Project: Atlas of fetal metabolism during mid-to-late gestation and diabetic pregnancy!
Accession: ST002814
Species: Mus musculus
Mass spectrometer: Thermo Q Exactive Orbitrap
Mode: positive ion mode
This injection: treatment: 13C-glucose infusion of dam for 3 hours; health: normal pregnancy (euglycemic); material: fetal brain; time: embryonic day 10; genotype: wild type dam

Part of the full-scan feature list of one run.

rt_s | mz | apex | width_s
747 | 74.0234 | 1.8e4 | 50
747 | 130.0693 | 1.8e4 | 30
747 | 117.0696 | 1.6e4 | 414
747 | 262.0491 | 1.3e4 | 23
747 | 242.1566 | 1.3e4 | 84
747 | 415.2089 | 8.0e3 | 90
750 | 212.0899 | 2.8e5 | 43
750 | 490.1627 | 2.1e5 | 19
750 | 213.0932 | 8.6e4 | 66
750 | 147.1265 | 7.9e4 | 30
750 | 147.0966 | 7.0e4 | 20
750 | 147.0884 | 6.2e4 | 19
750 | 212.0803 | 5.4e4 | 47
750 | 512.1450 | 5.1e4 | 23
750 | 276.1943 | 5.1e4 | 596
750 | 212.0539 | 4.9e4 | 19
750 | 216.6306 | 4.2e4 | 19
750 | 147.2537 | 3.3e4 | 30
750 | 712.2610 | 3.0e4 | 13
750 | 380.1893 | 3.0e4 | 555
750 | 385.2422 | 2.9e4 | 26
750 | 130.0909 | 1.9e4 | 13
750 | 734.2389 | 1.7e4 | 16
750 | 262.1423 | 1.6e4 | 57
750 | 166.0489 | 1.4e4 | 60
750 | 225.0889 | 1.4e4 | 33
750 | 183.1008 | 1.2e4 | 371
750 | 211.8466 | 1.2e4 | 47
750 | 101.1073 | 1.2e4 | 16
750 | 170.1279 | 1.1e4 | 33
750 | 198.1227 | 1.1e4 | 119
750 | 142.1220 | 1.0e4 | 254
750 | 139.1111 | 1.0e4 | 139
750 | 104.0720 | 9.9e3 | 23
750 | 153.1267 | 9.2e3 | 120
750 | 621.4407 | 8.8e3 | 37
750 | 314.1771 | 7.5e3 | 26
753 | 665.1251 | 2.5e5 | 16
753 | 304.0645 | 2.1e5 | 19
753 | 147.0645 | 1.3e5 | 16
753 | 212.1283 | 1.3e5 | 60
753 | 212.0857 | 1.2e5 | 43
753 | 360.0306 | 1.1e5 | 19
753 | 660.1695 | 8.7e4 | 16
753 | 339.1014 | 7.8e4 | 19
753 | 276.0699 | 7.6e4 | 19
753 | 789.2479 | 6.0e4 | 13
753 | 194.0438 | 5.1e4 | 16
753 | 286.0541 | 4.8e4 | 19
753 | 258.0594 | 3.5e4 | 16
753 | 506.1265 | 3.0e4 | 23
753 | 212.0771 | 2.9e4 | 37
753 | 212.1765 | 2.8e4 | 74
753 | 679.2662 | 2.6e4 | 13
753 | 492.1375 | 2.4e4 | 23
753 | 212.0677 | 2.4e4 | 29
753 | 811.2213 | 2.4e4 | 13
753 | 533.1617 | 2.4e4 | 16
753 | 326.0884 | 2.2e4 | 16
753 | 432.2541 | 2.1e4 | 23
753 | 353.1169 | 2.1e4 | 16
753 | 833.2065 | 2.0e4 | 13
753 | 658.2365 | 1.9e4 | 23
753 | 229.1534 | 1.8e4 | 40
753 | 186.1228 | 1.5e4 | 67
753 | 710.0737 | 1.4e4 | 39
753 | 638.2435 | 1.2e4 | 16
753 | 342.2003 | 1.1e4 | 22
753 | 370.2315 | 9.6e3 | 301
753 | 187.1317 | 8.6e3 | 46
757 | 251.1588 | 1.4e5 | 23
757 | 555.1441 | 1.1e5 | 19
757 | 174.1229 | 7.0e4 | 23
757 | 425.1376 | 4.8e4 | 16
757 | 385.0705 | 4.5e4 | 22
757 | 257.1787 | 3.6e4 | 19
757 | 687.1065 | 3.6e4 | 16
757 | 490.1480 | 3.2e4 | 23
757 | 401.0479 | 2.2e4 | 22
757 | 264.1578 | 1.0e4 | 234
757 | 464.0016 | 8.9e3 | 19
760 | 366.0386 | 6.8e4 | 29
760 | 254.1685 | 9.6e3 | 13
763 | 407.0523 | 1.7e4 | 19
763 | 363.0444 | 1.4e4 | 16
763 | 464.0154 | 1.4e4 | 16
763 | 388.0204 | 1.3e4 | 23
763 | 382.0125 | 1.3e4 | 19
763 | 300.1927 | 1.1e4 | 23
763 | 536.1619 | 7.0e3 | 20
767 | 70.0648 | 3.8e4 | 13
767 | 266.0772 | 2.2e4 | 20
767 | 249.0659 | 2.1e4 | 16
767 | 219.1329 | 1.6e4 | 37
767 | 289.0395 | 1.4e4 | 16
767 | 185.1162 | 1.1e4 | 159
767 | 184.1326 | 1.0e4 | 131
767 | 211.0714 | 8.3e3 | 13
767 | 288.2517 | 7.5e3 | 27
770 | 128.1065 | 1.2e4 | 215
770 | 311.0336 | 9.6e3 | 17
770 | 153.0902 | 9.3e3 | 159
770 | 249.1950 | 7.0e3 | 75
773 | 175.1443 | 2.9e5 | 27
773 | 175.1101 | 2.5e5 | 33
773 | 175.0951 | 1.6e5 | 23
773 | 175.1077 | 1.1e5 | 33
773 | 175.1333 | 1.0e5 | 17
773 | 175.1021 | 9.7e4 | 20
773 | 175.1300 | 5.3e4 | 40
773 | 178.1281 | 3.1e4 | 33
773 | 165.0667 | 2.9e4 | 405
773 | 157.1077 | 2.2e4 | 24
773 | 365.1863 | 1.3e4 | 14
773 | 180.1010 | 1.2e4 | 197
773 | 200.1827 | 1.1e4 | 229
773 | 218.1376 | 1.1e4 | 146
773 | 220.1810 | 1.0e4 | 328
773 | 160.1073 | 9.5e3 | 212
773 | 163.0745 | 7.7e3 | 315
776 | 70.0649 | 5.8e4 | 24
776 | 408.1866 | 2.4e4 | 20
776 | 157.1692 | 2.2e4 | 73
776 | 343.2045 | 1.9e4 | 13
776 | 368.1938 | 1.4e4 | 30
776 | 143.0478 | 1.1e4 | 318
776 | 211.8484 | 1.1e4 | 80
776 | 151.0859 | 9.5e3 | 187
776 | 164.0697 | 9.4e3 | 27
776 | 87.0785 | 8.3e3 | 30
776 | 188.0910 | 8.1e3 | 294
776 | 113.0707 | 7.2e3 | 34
776 | 240.1695 | 6.9e3 | 305
780 | 175.0930 | 3.0e5 | 33
780 | 158.0917 | 2.1e5 | 33
780 | 175.1417 | 2.0e5 | 31
780 | 175.1261 | 1.8e5 | 30
780 | 219.0817 | 1.5e5 | 27
780 | 349.2286 | 1.3e5 | 17
780 | 212.0589 | 1.1e5 | 63
780 | 146.1645 | 9.9e4 | 567
780 | 219.1075 | 7.8e4 | 27
780 | 175.1498 | 6.8e4 | 17
780 | 371.2104 | 6.6e4 | 20
780 | 237.0797 | 5.9e4 | 27
780 | 295.0760 | 5.6e4 | 27
780 | 254.0910 | 3.7e4 | 27
780 | 130.0970 | 3.7e4 | 33
780 | 212.1312 | 3.3e4 | 34
780 | 317.0580 | 3.2e4 | 24
780 | 166.0636 | 3.2e4 | 312
780 | 393.1921 | 2.1e4 | 17
780 | 235.0553 | 1.8e4 | 24
780 | 253.0949 | 1.7e4 | 34
780 | 317.0454 | 1.7e4 | 27
780 | 371.1980 | 1.3e4 | 17
780 | 391.0505 | 1.3e4 | 27
780 | 295.0638 | 1.2e4 | 17
780 | 117.1020 | 1.2e4 | 50
780 | 180.0734 | 1.1e4 | 20
780 | 200.1635 | 1.1e4 | 458
780 | 183.1372 | 1.1e4 | 61
780 | 272.2570 | 9.2e3 | 36
780 | 274.2724 | 9.1e3 | 48
780 | 284.1951 | 8.7e3 | 40
780 | 295.1174 | 8.6e3 | 24
780 | 393.1801 | 7.9e3 | 14
780 | 193.1426 | 7.6e3 | 47
783 | 238.1135 | 8.4e4 | 27
783 | 175.1816 | 7.6e4 | 14
783 | 175.1053 | 5.1e4 | 27
783 | 213.0736 | 3.4e4 | 27
783 | 235.0969 | 2.1e4 | 24
783 | 179.0897 | 2.1e4 | 27
783 | 212.0492 | 1.2e4 | 17
783 | 180.0856 | 1.1e4 | 114
783 | 313.0735 | 1.1e4 | 17
783 | 91.0539 | 8.2e3 | 97
783 | 279.0918 | 8.0e3 | 206
783 | 198.0962 | 8.0e3 | 51
783 | 169.0851 | 7.8e3 | 302
783 | 196.1169 | 7.5e3 | 325
787 | 164.0661 | 2.1e5 | 435
787 | 123.0399 | 1.3e5 | 482
787 | 175.0578 | 8.0e4 | 20
787 | 255.0961 | 4.4e4 | 34
787 | 175.3020 | 2.8e4 | 30
787 | 259.0740 | 1.5e4 | 27
787 | 277.0718 | 1.5e4 | 27
787 | 174.1269 | 1.3e4 | 211
787 | 253.1786 | 1.1e4 | 78
787 | 82.0139 | 1.1e4 | 94
787 | 332.0520 | 1.0e4 | 236
787 | 158.0883 | 7.3e3 | 17
790 | 218.9831 | 2.0e4 | 250
790 | 118.0682 | 1.4e4 | 348
790 | 195.0641 | 1.2e4 | 211
790 | 166.0968 | 9.9e3 | 76
790 | 128.0813 | 9.2e3 | 94
790 | 187.0955 | 8.7e3 | 295
